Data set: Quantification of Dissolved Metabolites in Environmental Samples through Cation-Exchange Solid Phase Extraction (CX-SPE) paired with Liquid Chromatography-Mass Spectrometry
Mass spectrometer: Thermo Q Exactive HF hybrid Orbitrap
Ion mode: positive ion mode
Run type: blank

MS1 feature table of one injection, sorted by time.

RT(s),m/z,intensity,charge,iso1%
608,525.106,2.0e4,-,-
608,148.112,1.8e4,-,-
608,411.261,1.7e4,-,-
608,420.121,1.6e4,-,-
609,251.223,1.9e4,-,-
609,394.234,1.8e4,-,-
609,316.015,1.7e4,-,-
610,205.090,1.4e5,-,-
610,539.227,6.7e4,-,-
610,257.165,2.1e4,-,-
610,245.113,2.1e4,-,-
610,340.042,1.7e4,-,-
611,432.238,2.2e4,-,-
611,153.102,2.0e4,-,-
611,429.699,1.9e4,-,-
611,380.174,1.9e4,-,-
612,131.163,2.1e4,-,-
613,180.160,2.1e4,-,-
613,210.059,2.1e4,-,-
613,490.710,1.9e4,-,-
614,236.149,3.5e4,-,-
614,133.063,2.6e4,-,-
614,124.040,2.3e4,-,-
614,302.306,1.7e4,-,-
615,532.721,2.7e4,-,-
615,318.301,1.6e4,-,-
616,226.108,1.7e4,-,-
617,158.093,4.8e4,-,-
617,316.189,1.7e4,-,-
618,698.168,3.8e4,-,-
618,155.082,2.0e4,-,-
618,177.114,1.8e4,-,-
618,238.108,1.7e4,-,-
619,487.080,1.2e5,1,24
619,120.066,7.2e4,-,-
619,231.043,4.1e4,-,-
619,133.063,2.6e4,-,-
619,275.278,2.2e4,-,-
619,507.012,2.0e4,-,-
619,202.180,1.8e4,-,-
619,531.170,1.7e4,-,-
619,67.030,1.7e4,-,-
619,156.102,1.6e4,-,-
620,348.134,1.3e5,1,16
620,112.095,2.8e4,-,-
620,88.096,2.6e4,-,-
620,127.050,2.1e4,-,-
620,369.101,2.0e4,-,-
620,545.039,1.9e4,-,-
620,448.692,1.8e4,-,-
620,127.106,1.8e4,-,-
620,227.753,1.7e4,-,-
621,106.053,5.6e4,-,-
621,465.098,4.4e4,-,-
621,333.950,3.4e4,-,-
621,297.974,2.7e4,-,-
622,571.666,2.3e4,-,-
622,291.965,2.3e4,-,-
622,355.934,2.1e4,-,-
622,466.991,2.1e4,-,-
623,466.123,4.2e4,2,36
623,186.022,2.1e4,-,-
623,88.022,1.7e4,-,-
623,269.035,1.6e4,-,-
623,576.194,1.6e4,-,-
623,227.139,1.6e4,-,-
624,176.140,2.0e4,-,-
624,475.705,2.9e4,-,-
624,219.048,1.9e4,-,-
624,474.145,1.8e4,-,-
624,646.136,1.6e4,-,-
625,223.960,4.9e4,-,-
625,181.109,2.9e4,-,-
625,110.080,2.0e4,-,-
625,74.080,1.8e4,-,-
625,84.081,1.8e4,-,-
626,178.987,2.0e4,-,-
626,134.081,1.7e4,-,-
627,235.100,9.7e4,-,-
627,435.048,2.8e4,-,-
627,205.069,2.4e4,-,-
627,211.297,2.2e4,-,-
627,160.108,2.2e4,-,-
627,123.067,2.2e4,-,-
627,182.129,2.1e4,-,-
627,186.222,1.7e4,-,-
628,114.103,1.1e5,-,-
628,102.067,9.3e4,-,-
628,99.092,8.9e4,-,-
628,130.098,8.4e4,-,-
628,139.098,3.9e4,-,-
628,204.033,3.8e4,-,-
628,112.095,3.5e4,-,-
628,116.082,3.5e4,-,-
628,169.109,3.2e4,-,-
628,156.113,3.0e4,-,-
628,154.134,2.7e4,-,-
628,85.040,2.4e4,-,-
628,121.076,2.4e4,-,-
628,134.071,2.0e4,-,-
